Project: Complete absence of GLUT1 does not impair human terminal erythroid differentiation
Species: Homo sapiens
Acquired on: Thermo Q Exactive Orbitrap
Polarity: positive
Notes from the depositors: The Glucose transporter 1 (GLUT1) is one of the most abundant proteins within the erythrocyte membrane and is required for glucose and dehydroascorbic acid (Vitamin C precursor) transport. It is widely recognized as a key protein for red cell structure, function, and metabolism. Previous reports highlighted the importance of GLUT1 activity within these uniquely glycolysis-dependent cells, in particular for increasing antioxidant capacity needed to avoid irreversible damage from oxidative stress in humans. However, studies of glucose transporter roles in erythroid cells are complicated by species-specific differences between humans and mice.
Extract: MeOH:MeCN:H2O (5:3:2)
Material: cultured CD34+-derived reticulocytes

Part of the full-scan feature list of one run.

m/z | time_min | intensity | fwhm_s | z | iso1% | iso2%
369.2608 | 2.14 | 1.3e4 | 4 | - | - | -
325.2348 | 2.14 | 1.2e4 | 3 | - | - | -
392.2554 | 2.14 | 1.1e4 | 5 | - | - | -
381.2595 | 2.15 | 9.5e4 | 7 | 1 | 18 | -
764.5213 | 2.15 | 8.1e4 | 12 | - | - | -
376.3055 | 2.15 | 4.6e4 | 2 | - | - | -
420.3317 | 2.15 | 3.8e4 | 2 | - | - | -
425.2872 | 2.15 | 3.3e4 | 2 | - | - | -
391.1463 | 2.15 | 1.9e4 | 3 | - | - | -
749.5296 | 2.15 | 9.2e3 | 10 | - | - | -
167.0705 | 2.15 | 1.7e5 | 3 | - | - | -
339.2507 | 2.15 | 8.2e4 | 2 | - | - | -
400.3785 | 2.15 | 4.6e4 | 3 | 1 | 28 | -
193.1225 | 2.15 | 4.6e4 | 2 | - | - | -
301.1546 | 2.15 | 2.2e4 | 3 | - | - | -
237.1848 | 2.15 | 1.4e4 | 7 | - | - | -
392.2876 | 2.15 | 7.2e3 | 4 | - | - | -
487.0917 | 2.16 | 1.0e5 | 3 | 1 | 42 | -
273.1097 | 2.16 | 7.6e4 | 2 | - | - | -
447.0992 | 2.16 | 6.5e4 | 4 | - | - | -
357.2787 | 2.16 | 5.9e4 | 2 | - | - | -
510.1677 | 2.16 | 4.4e4 | 3 | 1 | 48 | -
465.1101 | 2.16 | 4.2e4 | 2 | - | - | -
233.1542 | 2.16 | 1.3e4 | 3 | - | - | -
174.1277 | 2.16 | 9.2e3 | 25 | - | - | -
385.2923 | 2.17 | 1.4e4 | 3 | - | - | -
197.1899 | 2.17 | 1.3e4 | 6 | - | - | -
341.2667 | 2.17 | 1.1e4 | 4 | - | - | -
442.3890 | 2.17 | 1.1e4 | 2 | - | - | -
181.1586 | 2.17 | 8.0e3 | 5 | - | - | -
502.2923 | 2.18 | 2.1e5 | 3 | 1 | 28 | -
402.2376 | 2.18 | 6.3e4 | 16 | 1 | 19 | -
492.4045 | 2.18 | 5.9e4 | 3 | 1 | 30 | -
327.2139 | 2.18 | 5.4e4 | 7 | 1 | 18 | -
524.2744 | 2.18 | 5.1e4 | 3 | - | - | -
547.4831 | 2.18 | 3.8e4 | 3 | 1 | 40 | -
281.1648 | 2.18 | 3.2e4 | 3 | - | - | -
650.4746 | 2.18 | 3.1e4 | 23 | 1 | 47 | -
312.3622 | 2.18 | 2.8e4 | 4 | - | - | -
786.5033 | 2.18 | 2.0e4 | 11 | - | - | -
186.1852 | 2.18 | 1.8e4 | 2 | - | - | -
424.3628 | 2.18 | 1.1e4 | 3 | - | - | -
452.2768 | 2.18 | 1.1e4 | 7 | - | - | -
362.2454 | 2.18 | 1.0e4 | 13 | - | - | -
429.0886 | 2.19 | 5.4e4 | 4 | - | - | -
255.2316 | 2.19 | 2.7e4 | 2 | - | - | -
359.3417 | 2.19 | 2.6e4 | 4 | - | - | -
264.2683 | 2.19 | 2.4e4 | 19 | - | - | -
249.1830 | 2.19 | 2.2e4 | 5 | - | - | -
279.2315 | 2.19 | 1.9e4 | 20 | - | - | -
416.3882 | 2.19 | 1.9e4 | 3 | - | - | -
227.2004 | 2.19 | 1.6e4 | 5 | - | - | -
424.2194 | 2.19 | 1.5e4 | 15 | - | - | -
342.3000 | 2.19 | 1.1e4 | 4 | - | - | -
274.2738 | 2.19 | 1.1e4 | 20 | - | - | -
114.0666 | 2.19 | 8.6e3 | 7 | - | - | -
178.1225 | 2.19 | 7.2e3 | 2 | - | - | -
73.0656 | 2.20 | 1.1e5 | 2 | - | - | -
197.1510 | 2.20 | 8.9e4 | 2 | - | - | -
95.0862 | 2.20 | 1.8e4 | 4 | - | - | -
179.1430 | 2.20 | 1.6e4 | 6 | - | - | -
370.3676 | 2.20 | 1.6e4 | 3 | - | - | -
172.9563 | 2.20 | 9.2e3 | 5 | - | - | -
468.4409 | 2.21 | 5.6e4 | 3 | 1 | 34 | -
529.4724 | 2.21 | 4.2e4 | 4 | 1 | 44 | -
253.2160 | 2.21 | 1.9e4 | 4 | - | - | -
211.2056 | 2.21 | 9.2e3 | 4 | - | - | -
221.1536 | 2.21 | 7.0e4 | 3 | - | - | -
470.3685 | 2.21 | 3.4e4 | 2 | - | - | -
426.3421 | 2.21 | 2.6e4 | 2 | - | - | -
293.2085 | 2.21 | 2.6e4 | 3 | - | - | -
226.2164 | 2.21 | 1.2e4 | 19 | - | - | -
418.4042 | 2.21 | 1.0e4 | 2 | - | - | -
185.1146 | 2.21 | 9.0e3 | 8 | - | - | -
82.0659 | 2.21 | 8.8e3 | 9 | - | - | -
436.3414 | 2.21 | 8.3e3 | 4 | - | - | -
267.1717 | 2.22 | 2.2e5 | 2 | - | - | -
289.1536 | 2.22 | 1.5e5 | 2 | - | - | -
112.0183 | 2.22 | 5.9e4 | 2 | - | - | -
98.9847 | 2.22 | 5.7e4 | 2 | - | - | -
211.1093 | 2.22 | 4.7e4 | 2 | - | - | -
387.2713 | 2.22 | 4.5e4 | 2 | - | - | -
99.5128 | 2.22 | 2.7e4 | 2 | - | - | -
343.2453 | 2.22 | 2.4e4 | 2 | - | - | -
431.2978 | 2.22 | 2.4e4 | 2 | - | - | -
382.3159 | 2.22 | 2.3e4 | 2 | - | - | -
203.1430 | 2.22 | 1.8e4 | 3 | - | - | -
131.5336 | 2.22 | 1.6e4 | 3 | - | - | -
97.0640 | 2.22 | 1.3e4 | 10 | - | - | -
109.0228 | 2.22 | 1.2e4 | 5 | - | - | -
438.3781 | 2.22 | 1.1e4 | 8 | - | - | -
179.1291 | 2.22 | 1.0e4 | 2 | - | - | -
115.0870 | 2.22 | 9.2e3 | 6 | - | - | -
218.1035 | 2.22 | 8.0e3 | 3 | - | - | -
198.1852 | 2.23 | 8.9e4 | 2 | - | - | -
417.3447 | 2.23 | 6.3e4 | 2 | - | - | -
235.1692 | 2.23 | 5.7e4 | 2 | - | - | -
404.3368 | 2.23 | 3.4e4 | 2 | - | - | -
219.2106 | 2.23 | 2.5e4 | 2 | - | - | -
432.3682 | 2.23 | 2.0e4 | 2 | - | - | -
497.3447 | 2.23 | 1.8e4 | 2 | - | - | -
142.0976 | 2.23 | 9.1e3 | 3 | - | - | -
112.0954 | 2.23 | 7.5e3 | 3 | - | - | -
299.0615 | 2.24 | 5.8e4 | 2 | - | - | -
409.2921 | 2.24 | 4.6e4 | 2 | - | - | -
335.2190 | 2.24 | 4.0e4 | 3 | - | - | -
448.3629 | 2.24 | 3.8e4 | 2 | - | - | -
453.3182 | 2.24 | 3.7e4 | 2 | - | - | -
476.3941 | 2.24 | 1.6e4 | 2 | - | - | -
79.0299 | 2.24 | 1.5e4 | 13 | - | - | -
330.2636 | 2.24 | 1.4e4 | 2 | - | - | -
147.0664 | 2.24 | 1.4e4 | 7 | - | - | -
106.0404 | 2.24 | 1.1e4 | 4 | - | - | -
129.0660 | 2.24 | 1.1e4 | 4 | - | - | -
142.0611 | 2.24 | 7.8e3 | 4 | - | - | -
167.0554 | 2.25 | 2.8e5 | 2 | - | - | -
281.0508 | 2.25 | 2.7e5 | 2 | - | - | -
299.0788 | 2.25 | 2.5e5 | 2 | - | - | -
434.1692 | 2.25 | 2.3e5 | 2 | 1 | 31 | 18
355.0695 | 2.25 | 2.2e5 | 2 | 1 | 25 | 16
224.0631 | 2.25 | 2.2e5 | 2 | - | - | -
427.0673 | 2.25 | 1.6e5 | 2 | 1 | 30 | 23
530.2874 | 2.25 | 1.3e5 | 3 | 1 | 28 | -
322.0774 | 2.25 | 1.1e5 | 2 | - | - | -
406.1380 | 2.25 | 9.6e4 | 2 | - | - | -
248.0587 | 2.25 | 7.9e4 | 2 | - | - | -
365.1356 | 2.25 | 7.8e4 | 2 | - | - | -
150.0445 | 2.25 | 6.7e4 | 2 | - | - | -
207.0322 | 2.25 | 5.4e4 | 2 | - | - | -
191.0709 | 2.25 | 5.1e4 | 2 | - | - | -
282.0501 | 2.25 | 5.0e4 | 2 | - | - | -
151.0416 | 2.25 | 4.9e4 | 2 | - | - | -
469.0521 | 2.25 | 4.8e4 | 2 | - | - | -
163.0753 | 2.25 | 4.6e4 | 2 | - | - | -
335.1250 | 2.25 | 4.6e4 | 2 | - | - | -
295.2264 | 2.25 | 3.9e4 | 4 | - | - | -
174.0401 | 2.25 | 3.9e4 | 2 | - | - | -
317.2085 | 2.25 | 3.5e4 | 3 | - | - | -
283.0475 | 2.25 | 3.4e4 | 2 | - | - | -
277.2160 | 2.25 | 1.7e4 | 3 | - | - | -
381.3511 | 2.25 | 1.7e4 | 2 | - | - | -
552.2692 | 2.26 | 3.5e4 | 3 | - | - | -
193.1586 | 2.26 | 2.5e4 | 4 | - | - | -
116.1437 | 2.26 | 2.1e4 | 12 | - | - | -
263.1980 | 2.26 | 9.1e3 | 3 | - | - | -
388.3933 | 2.26 | 1.3e5 | 4 | 1 | 33 | -
399.2502 | 2.26 | 1.3e5 | 2 | - | - | -
367.3355 | 2.26 | 4.1e4 | 3 | 1 | 29 | -
456.4044 | 2.26 | 1.4e4 | 2 | - | - | -
200.2007 | 2.27 | 1.0e5 | 2 | - | - | -
221.1535 | 2.27 | 8.3e4 | 2 | - | - | -
429.3724 | 2.27 | 7.1e4 | 4 | 1 | 28 | -
650.4382 | 2.27 | 3.9e4 | 6 | 1 | 40 | -
226.9513 | 2.27 | 3.7e4 | 33 | - | - | -
672.4207 | 2.27 | 1.9e4 | 6 | - | - | -
241.1408 | 2.27 | 7.8e3 | 9 | - | - | -
281.1720 | 2.28 | 1.1e5 | 1 | - | - | -
572.4365 | 2.28 | 3.5e4 | 2 | - | - | -
469.3646 | 2.28 | 2.2e4 | 5 | - | - | -
508.3760 | 2.28 | 1.0e4 | 15 | - | - | -
206.0668 | 2.28 | 6.9e3 | 5 | - | - | -
123.0793 | 2.29 | 2.1e5 | 2 | - | - | -
82.0533 | 2.29 | 1.5e5 | 2 | - | - | -
324.2167 | 2.29 | 1.2e5 | 2 | - | - | -
443.2095 | 2.29 | 9.9e4 | 2 | - | - | -
317.1147 | 2.29 | 8.7e4 | 2 | - | - | -
205.0859 | 2.29 | 8.7e4 | 2 | - | - | -
312.3257 | 2.29 | 5.9e4 | 7 | 1 | 18 | -
528.4102 | 2.29 | 4.6e4 | 2 | - | - | -
561.1101 | 2.29 | 4.5e4 | 3 | 1 | 50 | 31
584.1859 | 2.29 | 4.0e4 | 4 | 1 | 43 | -
711.4077 | 2.29 | 1.8e4 | 1 | - | - | -
282.2788 | 2.29 | 1.4e4 | 4 | - | - | -
276.1189 | 2.29 | 7.9e3 | 8 | - | - | -
484.3841 | 2.30 | 4.4e4 | 2 | - | - | -
521.1177 | 2.30 | 2.9e4 | 2 | 1 | 38 | -
440.3579 | 2.31 | 4.5e4 | 2 | - | - | -
445.3130 | 2.31 | 4.3e4 | 2 | - | - | -
319.2241 | 2.31 | 4.0e4 | 6 | - | - | -
489.3393 | 2.31 | 1.9e4 | 2 | - | - | -
468.3891 | 2.31 | 1.5e4 | 5 | - | - | -
824.5795 | 2.31 | 1.1e4 | 8 | - | - | -
801.5520 | 2.31 | 1.1e4 | 3 | - | - | -
135.0029 | 2.31 | 1.0e4 | 35 | - | - | -
289.1768 | 2.31 | 7.4e3 | 7 | - | - | -
315.1671 | 2.31 | 6.6e3 | 6 | - | - | -
360.3232 | 2.31 | 2.4e5 | 2 | 1 | 23 | -
675.6754 | 2.31 | 9.9e4 | 2 | 1 | 46 | -
321.3148 | 2.31 | 8.3e4 | 3 | 1 | 20 | -
401.2870 | 2.31 | 7.8e4 | 2 | - | - | -
357.2608 | 2.31 | 7.0e4 | 2 | - | - | -
413.2657 | 2.31 | 5.7e4 | 6 | 1 | 24 | -
396.3318 | 2.31 | 3.7e4 | 2 | - | - | -
352.3055 | 2.31 | 3.0e4 | 2 | - | - | -
158.9640 | 2.31 | 2.8e4 | 35 | - | - | -
399.3577 | 2.31 | 2.4e4 | 3 | - | - | -
697.6573 | 2.31 | 2.3e4 | 2 | - | - | -
695.4123 | 2.31 | 2.0e4 | 3 | - | - | -
424.3629 | 2.31 | 1.8e4 | 2 | - | - | -
436.3416 | 2.31 | 1.5e4 | 8 | - | - | -
305.2450 | 2.31 | 1.3e4 | 22 | - | - | -
850.5520 | 2.31 | 1.2e4 | 32 | - | - | -
383.3986 | 2.31 | 1.1e4 | 2 | - | - | -
393.2973 | 2.31 | 1.1e4 | 9 | - | - | -
367.2633 | 2.31 | 1.1e4 | 7 | - | - | -
240.2320 | 2.31 | 1.0e4 | 5 | - | - | -
773.5507 | 2.31 | 9.1e3 | 6 | - | - | -
219.1742 | 2.31 | 8.9e3 | 2 | - | - | -
214.1129 | 2.31 | 8.6e3 | 6 | - | - | -
200.2372 | 2.31 | 8.5e3 | 9 | - | - | -
553.3891 | 2.31 | 8.2e3 | 2 | - | - | -
382.2611 | 2.31 | 6.7e3 | 6 | - | - | -
90.9773 | 2.32 | 1.0e5 | 48 | - | - | -
269.2084 | 2.32 | 1.0e5 | 2 | - | - | -
313.2346 | 2.32 | 9.6e4 | 2 | - | - | -
291.2527 | 2.32 | 3.6e4 | 2 | - | - | -
336.3104 | 2.32 | 2.1e4 | 2 | - | - | -
254.1568 | 2.32 | 8.4e3 | 7 | - | - | -
145.9792 | 2.32 | 6.5e3 | 6 | - | - | -
328.3207 | 2.33 | 1.5e5 | 4 | 1 | 23 | -
140.0682 | 2.33 | 3.4e4 | 14 | - | - | -
350.3026 | 2.33 | 1.8e4 | 3 | - | - | -
131.5336 | 2.33 | 8.0e3 | 5 | - | - | -
425.3385 | 2.34 | 6.3e4 | 4 | 1 | 28 | -
403.3568 | 2.34 | 4.3e4 | 4 | 1 | 30 | -
448.4141 | 2.34 | 1.3e4 | 3 | - | - | -
321.2396 | 2.35 | 2.2e4 | 7 | - | - | -
284.2946 | 2.35 | 2.2e4 | 5 | - | - | -
216.9226 | 2.35 | 2.1e4 | 16 | - | - | -
385.3462 | 2.35 | 1.6e4 | 7 | - | - | -
722.5074 | 2.35 | 1.3e4 | 4 | - | - | -
299.2577 | 2.35 | 1.3e4 | 4 | - | - | -
736.4902 | 2.35 | 1.2e4 | 7 | - | - | -
520.4356 | 2.36 | 3.1e4 | 4 | 1 | 40 | -
283.2241 | 2.36 | 3.0e4 | 3 | - | - | -
743.5405 | 2.36 | 2.6e4 | 30 | - | - | -
793.5910 | 2.36 | 9.7e3 | 6 | - | - | -
575.5142 | 2.36 | 9.1e3 | 2 | - | - | -
797.5225 | 2.36 | 7.8e3 | 4 | - | - | -
153.0895 | 2.36 | 7.3e3 | 3 | - | - | -
98.0718 | 2.37 | 1.0e5 | 12 | - | - | -
97.0640 | 2.37 | 1.1e4 | 9 | - | - | -
181.1446 | 2.37 | 1.1e4 | 9 | - | - | -
803.5995 | 2.37 | 8.4e3 | 7 | - | - | -
728.5199 | 2.37 | 7.8e3 | 6 | - | - | -
637.4931 | 2.37 | 2.5e5 | 2 | 1 | 47 | -
87.0923 | 2.37 | 1.9e5 | 4 | - | - | -
401.3410 | 2.37 | 1.4e5 | 4 | 1 | 29 | -
659.4751 | 2.37 | 1.2e5 | 2 | 1 | 48 | -
682.5509 | 2.37 | 9.2e4 | 2 | 1 | 43 | -
128.1183 | 2.37 | 8.8e4 | 7 | - | - | -
99.0922 | 2.37 | 5.5e4 | 3 | - | - | -
101.1078 | 2.37 | 2.6e4 | 6 | - | - | -
590.4255 | 2.37 | 1.7e4 | 2 | - | - | -
84.0815 | 2.37 | 1.7e4 | 52 | - | - | -
115.0869 | 2.37 | 1.5e4 | 29 | - | - | -
103.0871 | 2.37 | 1.3e4 | 4 | - | - | -
82.0659 | 2.37 | 1.3e4 | 20 | - | - | -
383.3304 | 2.37 | 1.1e4 | 4 | - | - | -
142.0975 | 2.37 | 1.1e4 | 3 | - | - | -
841.5745 | 2.37 | 1.0e4 | 12 | - | - | -
101.0350 | 2.37 | 1.0e4 | 8 | - | - | -
799.5414 | 2.37 | 9.2e3 | 5 | - | - | -
123.0667 | 2.37 | 9.0e3 | 3 | - | - | -
457.2709 | 2.38 | 1.4e4 | 21 | - | - | -
342.7794 | 2.38 | 9.4e3 | 7 | - | - | -
156.0767 | 2.38 | 9.1e3 | 7 | - | - | -
363.2499 | 2.39 | 1.1e4 | 3 | - | - | -
178.1225 | 2.39 | 7.5e3 | 8 | - | - | -
542.4255 | 2.40 | 3.8e4 | 2 | - | - | -
419.2763 | 2.40 | 1.6e4 | 2 | - | - | -
130.0976 | 2.40 | 8.8e3 | 6 | - | - | -
142.0611 | 2.40 | 8.5e3 | 6 | - | - | -
369.3513 | 2.40 | 6.7e3 | 4 | - | - | -
498.3993 | 2.41 | 4.4e4 | 2 | - | - | -
477.3349 | 2.41 | 3.4e4 | 2 | - | - | -
504.3079 | 2.41 | 2.7e4 | 4 | 1 | 29 | -
503.3548 | 2.41 | 2.2e4 | 2 | - | - | -
398.8419 | 2.41 | 1.1e4 | 44 | - | - | -
340.3933 | 2.41 | 1.1e4 | 6 | - | - | -
206.0667 | 2.41 | 7.0e3 | 7 | - | - | -
281.0506 | 2.41 | 2.6e5 | 2 | 1 | 15 | -
167.0553 | 2.41 | 2.5e5 | 2 | - | - | -
298.0810 | 2.41 | 2.5e5 | 2 | - | - | -
224.0631 | 2.41 | 1.9e5 | 2 | - | - | -
299.0786 | 2.41 | 1.9e5 | 2 | - | - | -
322.0772 | 2.41 | 1.2e5 | 2 | - | - | -
248.0586 | 2.41 | 9.5e4 | 2 | - | - | -
355.0694 | 2.41 | 9.0e4 | 2 | - | - | -
150.0444 | 2.41 | 5.8e4 | 2 | - | - | -
241.0739 | 2.41 | 5.7e4 | 2 | - | - | -
429.0882 | 2.41 | 5.5e4 | 2 | - | - | -
299.0614 | 2.41 | 5.2e4 | 2 | - | - | -
207.0326 | 2.41 | 5.0e4 | 2 | - | - | -
467.1235 | 2.41 | 4.5e4 | 2 | - | - | -
459.3286 | 2.41 | 4.3e4 | 2 | - | - | -
151.0416 | 2.41 | 3.9e4 | 2 | - | - | -
454.3732 | 2.41 | 3.9e4 | 2 | - | - | -
489.1059 | 2.41 | 3.9e4 | 2 | - | - | -
191.0707 | 2.41 | 3.4e4 | 2 | - | - | -
512.1825 | 2.41 | 2.2e4 | 2 | - | - | -
622.4071 | 2.41 | 1.6e4 | 6 | - | - | -
557.5036 | 2.41 | 1.5e4 | 5 | - | - | -
147.0665 | 2.41 | 1.4e4 | 5 | - | - | -
438.3783 | 2.41 | 1.4e4 | 11 | - | - | -
153.0770 | 2.41 | 1.3e4 | 95 | - | - | -
778.5351 | 2.41 | 1.0e4 | 11 | - | - | -
79.0424 | 2.41 | 1.0e4 | 6 | - | - | -
289.2009 | 2.41 | 9.7e3 | 11 | - | - | -
694.4648 | 2.41 | 9.4e3 | 6 | - | - | -
772.6181 | 2.41 | 9.3e3 | 10 | - | - | -
176.1055 | 2.41 | 8.5e3 | 3 | - | - | -
790.6201 | 2.41 | 8.4e3 | 4 | - | - | -
74.0483 | 2.41 | 8.0e3 | 5 | - | - | -
833.6470 | 2.41 | 6.9e3 | 5 | - | - | -
415.3025 | 2.42 | 6.1e4 | 2 | - | - | -
738.5056 | 2.42 | 3.7e4 | 10 | 1 | 47 | -
410.3471 | 2.42 | 3.4e4 | 2 | - | - | -
147.0804 | 2.42 | 3.4e4 | 2 | - | - | -
366.3211 | 2.42 | 2.9e4 | 2 | - | - | -
819.5974 | 2.42 | 1.8e4 | 12 | - | - | -
261.0877 | 2.42 | 1.6e4 | 32 | - | - | -
357.3010 | 2.42 | 1.3e4 | 33 | - | - | -
760.4917 | 2.42 | 1.2e4 | 6 | - | - | -
690.5055 | 2.42 | 1.1e4 | 17 | - | - | -
139.0977 | 2.42 | 9.1e3 | 9 | - | - | -
762.5050 | 2.42 | 8.7e3 | 10 | - | - | -
795.5718 | 2.42 | 8.6e3 | 5 | - | - | -
546.3524 | 2.43 | 2.5e5 | 11 | - | - | -
327.2503 | 2.43 | 9.6e4 | 3 | - | - | -
530.3236 | 2.43 | 3.5e4 | 3 | - | - | -
305.2684 | 2.43 | 3.1e4 | 2 | - | - | -
792.5507 | 2.43 | 2.8e4 | 39 | - | - | -
350.3261 | 2.43 | 2.5e4 | 2 | - | - | -
394.3523 | 2.43 | 2.0e4 | 2 | - | - | -
94.0531 | 2.43 | 1.5e4 | 25 | - | - | -
924.2685 | 2.43 | 1.4e4 | 10 | - | - | -
222.1124 | 2.43 | 1.3e4 | 48 | - | - | -
150.0662 | 2.43 | 1.3e4 | 11 | - | - | -
604.3108 | 2.43 | 1.2e4 | 12 | - | - | -
218.1035 | 2.43 | 1.1e4 | 31 | - | - | -
97.0402 | 2.43 | 9.7e3 | 9 | - | - | -
139.1229 | 2.43 | 9.2e3 | 20 | - | - | -
283.2241 | 2.44 | 1.1e5 | 3 | - | - | -
441.2971 | 2.44 | 1.0e5 | 22 | 1 | 31 | -
419.3150 | 2.44 | 8.5e4 | 19 | 1 | 33 | -
228.2321 | 2.44 | 2.6e4 | 3 | - | - | -
178.1085 | 2.44 | 7.6e3 | 4 | - | - | -
415.3566 | 2.45 | 1.2e4 | 3 | - | - | -
119.0899 | 2.45 | 9.9e3 | 10 | - | - | -
793.5914 | 2.45 | 8.5e3 | 5 | - | - | -
545.3103 | 2.46 | 1.6e5 | 2 | 1 | 35 | -
695.3909 | 2.46 | 1.5e5 | 2 | 1 | 38 | -
657.4352 | 2.46 | 1.4e5 | 2 | 1 | 44 | -
601.3727 | 2.46 | 1.2e5 | 2 | - | - | -
702.4931 | 2.46 | 1.1e5 | 2 | - | - | -
267.1223 | 2.46 | 6.0e4 | 2 | - | - | -
323.1849 | 2.46 | 5.3e4 | 2 | - | - | -
464.3731 | 2.46 | 4.1e4 | 15 | - | - | -
558.3184 | 2.46 | 3.7e4 | 3 | - | - | -
925.2694 | 2.46 | 1.4e4 | 9 | 1 | 86 | -
955.7563 | 2.46 | 1.0e4 | 5 | - | - | -
646.2774 | 2.46 | 9.3e3 | 10 | - | - | -
393.2974 | 2.46 | 8.6e3 | 19 | - | - | -
547.3559 | 2.47 | 7.6e4 | 12 | 1 | 18 | -
466.2924 | 2.47 | 4.7e4 | 4 | 1 | 22 | -
251.0465 | 2.47 | 3.1e4 | 2 | - | - | -
677.4011 | 2.47 | 2.2e4 | 2 | - | - | -
562.3264 | 2.47 | 1.9e4 | 8 | - | - | -
259.1691 | 2.47 | 1.7e4 | 2 | - | - | -
132.1020 | 2.47 | 6.9e3 | 6 | - | - | -
773.5522 | 2.47 | 8.7e3 | 14 | - | - | -
102.0748 | 2.47 | 8.0e3 | 10 | - | - | -
600.4674 | 2.48 | 4.7e4 | 5 | 1 | 32 | -
605.4229 | 2.48 | 2.1e4 | 4 | - | - | -
344.2886 | 2.48 | 1.1e4 | 37 | - | - | -
180.1243 | 2.48 | 9.2e3 | 4 | - | - | -
797.5255 | 2.48 | 8.5e3 | 3 | - | - | -
838.5551 | 2.48 | 7.8e3 | 4 | - | - | -
810.6521 | 2.48 | 7.6e3 | 5 | - | - | -
556.4413 | 2.49 | 7.6e4 | 3 | 1 | 33 | -
561.3963 | 2.49 | 3.6e4 | 3 | 1 | 30 | -
614.3396 | 2.49 | 1.4e4 | 13 | - | - | -
512.4152 | 2.50 | 1.6e5 | 3 | 1 | 30 | -
398.2321 | 2.50 | 8.7e4 | 2 | - | - | -
517.3707 | 2.50 | 6.1e4 | 3 | 1 | 34 | -
540.4465 | 2.50 | 1.5e4 | 3 | - | - | -
185.1146 | 2.50 | 9.1e3 | 18 | - | - | -
178.1225 | 2.50 | 6.6e3 | 4 | - | - | -
468.3891 | 2.51 | 2.3e5 | 3 | 1 | 27 | -
473.3444 | 2.51 | 1.4e5 | 3 | 1 | 26 | -
561.3604 | 2.51 | 7.6e4 | 2 | - | - | -
601.3523 | 2.51 | 7.4e4 | 2 | - | - | -
452.3940 | 2.51 | 5.5e4 | 3 | 1 | 29 | -
496.4202 | 2.51 | 4.0e4 | 3 | - | - | -
644.4935 | 2.51 | 3.2e4 | 4 | 1 | 35 | -
544.3392 | 2.51 | 2.6e4 | 4 | - | - | -
649.4490 | 2.51 | 1.4e4 | 3 | - | - | -
451.3622 | 2.51 | 1.1e4 | 2 | - | - | -
788.6680 | 2.51 | 9.4e3 | 9 | - | - | -
